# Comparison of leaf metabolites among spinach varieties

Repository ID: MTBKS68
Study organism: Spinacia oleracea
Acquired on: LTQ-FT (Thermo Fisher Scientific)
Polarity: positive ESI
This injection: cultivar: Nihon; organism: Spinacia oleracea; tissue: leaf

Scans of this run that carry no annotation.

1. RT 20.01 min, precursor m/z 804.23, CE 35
332.09 7
347.11 100
348.19 16
389.08 20
390.10 6
479.10 22
480.04 9
491.05 7
509.00 10
641.00 12
642.01 4
670.79 10

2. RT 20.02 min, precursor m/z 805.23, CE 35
332.30 22
333.15 22
334.04 17
347.06 93
348.11 98
349.16 100
389.17 48
391.12 45
479.06 16
481.11 36
510.97 33
642.65 32
672.71 22
786.97 24

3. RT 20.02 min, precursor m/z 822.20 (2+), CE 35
347.12 12
421.06 16
476.14 8
487.19 6
495.12 4
583.10 9
594.01 3
640.08 6
649.08 80
756.18 4
841.01 38
1186.85 100

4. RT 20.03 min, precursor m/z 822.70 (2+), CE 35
347.25 17
421.24 25
476.16 10
487.07 5
583.11 12
593.98 5
640.13 5
649.10 100
649.71 28
756.21 6
841.05 40
842.19 11
1186.88 96
1187.87 49

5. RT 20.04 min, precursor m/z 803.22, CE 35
332.23 11
347.07 100
359.17 6
389.23 46
479.06 45
491.23 11
509.05 17
521.16 4
640.95 31
670.39 5
671.04 6
729.38 4

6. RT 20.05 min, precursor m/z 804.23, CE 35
332.07 10
347.07 100
389.11 10
479.04 10
491.13 3
509.08 8
641.01 8
670.97 12

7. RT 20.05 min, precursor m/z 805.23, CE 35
332.12 13
347.10 100
348.16 70
349.23 93
390.18 37
479.11 11
480.22 25
481.22 41
511.21 28
611.23 17
642.76 34
672.70 12
730.33 22
759.19 14

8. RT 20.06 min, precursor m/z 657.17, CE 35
318.16 4
333.04 100
494.98 9

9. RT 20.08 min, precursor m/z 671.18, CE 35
332.14 6
347.10 100
509.03 6

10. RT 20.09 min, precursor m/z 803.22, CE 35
331.46 5
332.10 11
347.14 100
389.15 25
479.07 27
491.07 9
508.92 9
521.07 4
641.08 15
670.77 9

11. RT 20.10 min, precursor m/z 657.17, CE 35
318.07 5
333.07 100
494.93 8

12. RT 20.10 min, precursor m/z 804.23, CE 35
332.08 13
347.03 100
348.18 44
389.16 20
390.14 8
479.11 18
480.15 16
508.87 11
510.00 7
641.00 8
642.10 10
670.65 10
671.43 8
672.08 8

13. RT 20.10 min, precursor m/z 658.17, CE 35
318.12 4
319.05 5
333.13 93
334.21 100
495.10 6
496.11 14

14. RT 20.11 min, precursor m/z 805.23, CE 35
332.14 12
333.89 13
347.09 100
348.13 38
349.22 77
389.26 8
479.99 9
481.15 9
572.40 8
638.78 6
643.17 28
673.13 30
730.48 9
773.89 9

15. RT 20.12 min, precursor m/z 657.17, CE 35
318.08 5
333.07 100
495.15 5

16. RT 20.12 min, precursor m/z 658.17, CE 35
318.10 4
319.06 5
333.05 78
334.06 100
478.08 4
495.05 6
495.97 13

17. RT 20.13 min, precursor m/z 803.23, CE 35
332.26 10
347.06 100
389.20 20
479.08 18
508.95 10
641.13 8
670.99 17

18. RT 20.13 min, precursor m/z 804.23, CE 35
332.16 10
347.13 100
348.19 87
389.10 21
390.25 16
479.28 13
480.12 16
510.12 17
641.79 11
669.32 8
671.74 27
672.65 11
729.35 15
786.11 13

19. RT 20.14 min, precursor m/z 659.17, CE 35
318.12 4
319.10 4
320.09 3
333.11 100
334.05 80
335.08 91
495.63 8
496.35 3
497.01 12

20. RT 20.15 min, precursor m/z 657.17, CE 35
318.08 5
333.08 100
494.86 7

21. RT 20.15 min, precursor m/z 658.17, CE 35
318.07 4
319.20 4
333.08 83
334.05 100
496.10 10

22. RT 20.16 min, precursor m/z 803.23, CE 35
332.23 17
347.07 100
389.08 5
479.13 8
491.12 4
508.97 7
641.16 4
670.71 8
672.81 5
720.72 5
729.25 6
773.20 4

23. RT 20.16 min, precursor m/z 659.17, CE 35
318.06 5
319.04 3
333.08 88
334.08 82
335.16 100
479.02 3
494.97 5
496.08 5
496.97 16

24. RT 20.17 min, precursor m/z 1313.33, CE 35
1173.43 24
1181.10 100

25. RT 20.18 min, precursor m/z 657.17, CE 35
318.16 5
333.03 100
494.96 7

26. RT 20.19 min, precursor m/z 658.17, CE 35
333.08 74
334.10 100
495.49 5
496.14 9

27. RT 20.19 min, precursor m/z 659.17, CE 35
318.04 6
319.16 5
320.11 5
333.09 98
334.14 86
335.21 100
494.92 4
495.98 6
497.15 17
641.23 3

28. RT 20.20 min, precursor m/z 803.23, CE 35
332.17 8
347.24 100
389.07 15
478.92 7
509.05 13
641.02 10
670.68 4
671.34 3
728.29 3
780.91 4
783.93 11
785.73 4

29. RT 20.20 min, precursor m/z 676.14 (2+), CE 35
318.24 5
333.05 100
334.05 3
348.16 82
363.03 5
510.03 57
510.69 3
513.95 58
595.03 4
694.94 38
1026.85 98
1027.99 9

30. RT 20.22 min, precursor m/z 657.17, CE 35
318.12 5
333.06 100
495.06 9

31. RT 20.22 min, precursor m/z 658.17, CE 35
318.01 4
319.04 4
333.08 80
334.08 100
494.80 3
495.95 15

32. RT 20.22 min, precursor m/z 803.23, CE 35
332.10 7
347.18 100
389.17 7
479.13 9
491.24 7
509.32 8
641.02 7
672.76 5
728.58 17
729.40 11
736.78 16
737.66 8
744.87 5
769.31 7

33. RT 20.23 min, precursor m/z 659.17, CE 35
318.07 4
320.20 5
333.09 92
334.07 83
335.12 100
496.18 9
497.17 12
641.11 8

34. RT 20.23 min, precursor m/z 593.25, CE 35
228.19 35
381.25 98
382.24 21
395.20 36
431.05 30
487.91 55
488.54 62
511.08 92
520.04 54
549.59 34
565.44 19
574.88 24
578.62 100
584.77 95

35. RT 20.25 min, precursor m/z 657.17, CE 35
318.09 5
333.09 100
494.98 8

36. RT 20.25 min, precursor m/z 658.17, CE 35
318.06 5
319.06 3
333.11 85
334.13 100
495.07 3
496.05 13

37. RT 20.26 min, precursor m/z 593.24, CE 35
269.74 31
361.28 25
381.45 83
395.22 51
411.54 28
450.51 27
451.29 27
460.90 56
474.20 37
488.43 46
502.67 58
513.95 100
575.01 25
578.76 28

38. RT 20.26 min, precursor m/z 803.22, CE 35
332.23 17
347.13 100
389.10 29
479.14 14
508.82 9
570.39 8
641.03 11
670.53 11
728.22 12
729.11 21
729.80 11
737.06 11
785.20 9
794.26 9

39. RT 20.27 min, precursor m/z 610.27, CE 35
195.16 20
196.17 6
236.25 6
365.24 12
366.25 14
368.10 11
369.33 6
397.23 61
398.25 100
436.31 10
437.15 8
448.20 68
449.23 100
578.25 37

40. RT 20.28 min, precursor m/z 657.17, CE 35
318.18 5
333.07 100
495.02 8

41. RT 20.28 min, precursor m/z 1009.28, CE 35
636.81 17
762.17 18
766.08 40
847.14 3
870.96 79
930.65 20
946.71 29
951.38 20
959.17 25
968.73 17
978.40 100
982.56 45
987.52 20

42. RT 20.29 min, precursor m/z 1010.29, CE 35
333.42 13
530.11 14
592.37 17
617.05 11
842.18 22
876.34 19
913.84 15
915.17 16
916.69 15
953.26 15
968.73 29
978.17 46
984.21 76
995.01 100

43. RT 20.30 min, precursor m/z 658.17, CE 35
318.17 6
319.22 4
333.06 87
334.09 100
375.97 4
495.33 7
496.15 8
592.21 3

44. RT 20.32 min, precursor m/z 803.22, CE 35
255.35 15
330.94 19
332.29 15
347.00 100
656.23 23
672.75 57
680.21 15
687.89 19
718.24 14
729.11 32
736.70 18
774.04 25
774.67 20
787.79 33

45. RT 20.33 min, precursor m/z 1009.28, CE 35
363.55 29
443.22 26
702.26 40
803.57 38
964.92 100
991.06 58

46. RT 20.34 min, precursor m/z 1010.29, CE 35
306.99 13
364.08 9
495.09 15
501.12 22
575.62 8
750.40 100
756.16 17
765.50 14
801.98 23
803.94 19
827.17 7
847.05 37
981.11 24
986.28 39

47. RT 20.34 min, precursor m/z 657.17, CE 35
318.07 5
333.10 100
494.98 6

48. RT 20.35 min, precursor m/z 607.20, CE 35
348.03 5
363.19 8
395.20 100
396.24 3

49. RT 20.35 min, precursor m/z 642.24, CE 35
333.15 17
379.06 49
397.53 40
430.16 18
438.05 19
558.47 54
559.19 63
582.33 17
589.07 22
606.38 100
607.17 46
614.24 41
620.73 26
624.31 62

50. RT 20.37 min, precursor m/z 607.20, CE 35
363.30 8
395.19 100
396.25 4

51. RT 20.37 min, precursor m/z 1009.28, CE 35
450.22 7
533.27 47
726.33 6
801.23 22
829.56 8
866.94 100
963.06 13
982.70 28
991.47 9

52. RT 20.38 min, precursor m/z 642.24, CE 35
191.16 23
195.33 14
233.06 23
310.96 13
379.02 51
429.33 19
430.28 32
529.54 16
557.89 28
558.97 100
606.11 30
606.96 43
614.16 50
624.27 55

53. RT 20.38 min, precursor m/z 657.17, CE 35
318.10 4
333.08 100
494.89 8

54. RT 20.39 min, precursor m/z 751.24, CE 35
258.95 11
290.93 11
311.24 34
323.19 86
325.23 63
335.30 21
347.15 30
523.01 23
541.01 26
553.07 11
559.13 100
589.02 17
661.12 11
733.28 20

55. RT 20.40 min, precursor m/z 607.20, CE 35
363.18 8
395.24 100

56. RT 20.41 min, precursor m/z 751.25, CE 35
291.35 12
311.10 38
323.19 59
325.13 56
340.95 10
347.10 13
365.09 9
400.95 11
505.30 21
523.16 21
541.11 31
559.10 100
589.15 9
656.24 14

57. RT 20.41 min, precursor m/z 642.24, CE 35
191.20 19
379.01 30
430.32 26
449.27 16
464.15 18
466.28 16
474.23 15
558.82 100
583.91 14
606.72 67
610.19 19
614.26 38
624.33 64
627.46 15

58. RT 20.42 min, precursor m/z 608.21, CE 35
363.24 6
395.22 100
396.19 37
397.13 4
448.25 10

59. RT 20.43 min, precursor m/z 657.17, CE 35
318.00 4
333.08 100
481.03 3
495.01 7

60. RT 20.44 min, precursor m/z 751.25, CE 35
291.13 21
311.13 43
323.11 37
325.17 42
334.98 9
340.73 7
347.30 17
365.26 9
401.33 17
435.02 9
505.21 11
523.01 22
541.12 28
559.19 100

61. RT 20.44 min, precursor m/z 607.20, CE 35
363.32 9
395.18 100
396.15 4

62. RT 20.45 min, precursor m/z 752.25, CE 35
292.40 25
311.17 25
312.19 35
324.33 31
401.40 19
402.20 29
504.84 33
506.30 20
524.17 38
542.30 38
558.68 21
559.43 28
560.20 100
565.91 21

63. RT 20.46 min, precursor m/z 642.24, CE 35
233.29 23
379.03 24
380.52 21
430.21 37
466.17 28
467.46 22
511.31 21
558.35 39
559.04 54
561.05 25
606.34 36
607.02 24
614.32 35
624.11 100

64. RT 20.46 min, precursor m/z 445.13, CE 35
145.11 11
177.19 100
268.35 13
269.01 41
314.14 3
323.98 4
335.07 21
346.87 4
348.57 5
349.31 7
353.05 100
426.47 27
427.23 39
429.43 4

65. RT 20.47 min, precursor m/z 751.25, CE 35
311.24 100
323.17 93
324.76 26
325.38 26
341.12 24
347.34 21
365.09 39
523.09 22
541.07 50
558.97 92
588.90 18
725.02 53
726.74 23
733.08 33

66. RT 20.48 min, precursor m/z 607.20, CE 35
363.29 10
395.24 100
396.35 3

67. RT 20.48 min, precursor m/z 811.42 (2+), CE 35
666.48 14
680.18 50
680.91 16
722.79 11
723.50 7
736.76 100
737.47 28
788.26 14
788.92 7
793.97 7
1164.49 8
1165.49 19
1166.56 7
1222.48 8

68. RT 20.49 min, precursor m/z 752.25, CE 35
311.44 22
312.25 56
323.51 45
324.16 42
325.37 40
401.37 31
504.92 38
510.86 38
542.08 42
554.09 46
560.11 100
711.59 72
734.05 42
737.57 39

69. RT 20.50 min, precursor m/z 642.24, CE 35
429.85 41
430.49 16
466.13 11
480.16 12
501.22 11
509.89 13
558.86 18
561.21 17
592.15 12
598.43 13
607.20 20
609.92 15
614.28 11
624.31 100

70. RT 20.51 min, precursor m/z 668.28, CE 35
191.10 26
209.09 57
231.07 17
248.99 12
285.08 15
371.10 11
388.73 38
406.85 55
424.98 10
439.02 24
456.81 22
474.28 11
632.81 100
650.14 61

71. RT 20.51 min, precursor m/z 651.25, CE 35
399.06 11
425.25 27
457.16 100
474.88 21
484.86 9
517.95 8
531.28 10
563.06 9
568.43 8
607.13 9
619.17 40
628.02 25
629.71 29
633.33 27

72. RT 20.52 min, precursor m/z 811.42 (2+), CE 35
666.21 12
679.86 10
680.52 41
722.74 10
728.00 5
736.91 100
737.91 5
788.28 13
793.55 8
1065.44 6
1066.40 7
1164.51 5
1165.49 12
1222.48 8

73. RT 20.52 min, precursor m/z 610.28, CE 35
195.10 15
236.27 8
365.17 9
366.25 12
369.25 9
397.24 56
398.25 95
436.28 8
437.27 11
448.20 53
449.23 100
577.62 6
578.34 35
592.22 7

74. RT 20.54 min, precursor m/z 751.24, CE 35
261.21 26
323.20 27
335.41 31
433.14 22
455.17 33
557.19 25
559.08 82
602.13 50
603.12 44
617.37 25
619.24 56
691.40 30
707.29 25
733.38 100

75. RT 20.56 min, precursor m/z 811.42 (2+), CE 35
666.22 16
680.32 61
722.75 11
723.60 7
728.01 8
736.43 30
737.06 100
788.49 25
793.25 5
1066.42 8
1164.47 9
1165.50 18
1166.55 6
1222.56 7

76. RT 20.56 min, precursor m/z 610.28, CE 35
195.25 12
196.24 5
236.25 7
365.24 7
366.18 9
368.16 8
369.10 11
397.26 66
398.20 99
436.18 9
437.15 12
448.19 60
449.19 100
578.33 37

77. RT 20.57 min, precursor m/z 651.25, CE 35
279.88 19
399.11 35
431.05 21
443.52 18
457.14 100
459.90 16
480.41 23
535.97 19
615.10 15
619.09 35
627.91 26
630.14 15
632.94 38
633.58 31

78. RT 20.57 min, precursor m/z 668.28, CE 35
191.17 45
209.09 37
231.18 20
389.04 27
406.88 50
424.87 28
439.05 19
456.61 25
474.18 20
513.99 15
614.96 21
629.79 16
632.95 100
649.97 79

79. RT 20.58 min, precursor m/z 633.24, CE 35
187.95 12
191.10 14
209.31 100
402.52 11
427.78 13
496.24 15
500.73 14
516.29 15
542.49 13
552.08 14
576.62 12
582.93 22
587.40 12
614.99 49

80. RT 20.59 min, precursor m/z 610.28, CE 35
195.16 19
236.20 10
365.24 11
366.25 12
368.06 10
369.17 9
397.22 77
398.22 100
436.20 10
437.22 11
448.21 80
449.29 93
577.24 8
578.35 35

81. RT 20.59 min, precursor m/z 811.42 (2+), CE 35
666.23 15
679.82 12
680.43 43
722.73 17
736.90 100
737.90 7
788.47 20
793.68 8
1065.39 3
1066.48 7
1164.46 8
1165.45 14
1166.54 4
1222.52 7

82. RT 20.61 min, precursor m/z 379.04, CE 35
310.01 32
310.97 100

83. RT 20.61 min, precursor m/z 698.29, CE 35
325.10 24
342.88 100
373.03 15
427.07 18
501.05 80
518.11 57
518.81 90
521.86 13
565.40 17
570.42 13
662.75 18
679.77 19
680.47 34
686.41 16

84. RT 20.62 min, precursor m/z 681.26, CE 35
215.26 95
323.41 37
397.20 53
487.13 84
514.29 70
519.13 99
524.24 61
608.88 38
611.67 59
619.65 37
635.29 37
641.56 38
642.25 76
663.34 100

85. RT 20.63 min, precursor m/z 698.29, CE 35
325.13 15
342.71 36
343.32 10
427.12 6
486.37 8
500.96 36
518.76 100
550.30 9
565.21 10
605.42 9
624.56 11
627.81 9
655.21 17
680.20 19

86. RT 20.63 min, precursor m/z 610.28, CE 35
195.20 15
196.10 5
236.19 6
365.20 8
366.22 12
368.19 6
369.26 9
397.21 57
398.26 100
436.24 8
437.15 13
448.16 58
449.21 94
578.26 37

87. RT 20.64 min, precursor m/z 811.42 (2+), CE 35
666.20 15
680.37 75
722.79 16
727.79 6
736.78 100
737.39 27
788.54 22
793.57 13
995.52 5
1066.43 10
1164.70 10
1165.58 22
1166.64 6
1222.59 6

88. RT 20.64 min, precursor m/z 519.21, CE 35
187.17 6
205.04 6
209.14 5
233.18 12
251.17 26
307.21 10
325.20 56
343.19 100
344.41 11
367.08 7
465.35 7
483.04 10
486.73 5
501.04 39

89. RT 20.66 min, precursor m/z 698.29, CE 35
233.20 4
250.81 5
325.02 13
342.91 28
420.25 5
500.94 24
505.05 4
517.55 4
518.65 100
550.57 4
647.60 4
654.47 4
663.56 5
680.29 6

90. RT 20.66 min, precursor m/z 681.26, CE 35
333.17 17
340.98 19
445.13 25
501.15 87
505.50 37
531.71 33
542.41 28
543.43 26
588.42 60
600.23 46
608.30 37
623.20 65
633.19 27
663.16 100

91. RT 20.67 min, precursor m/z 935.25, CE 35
271.16 23
374.99 65
464.96 17
479.32 60
539.78 24
588.33 17
613.25 100
692.78 55
698.22 45
707.31 50
773.58 73
839.39 38
869.12 18
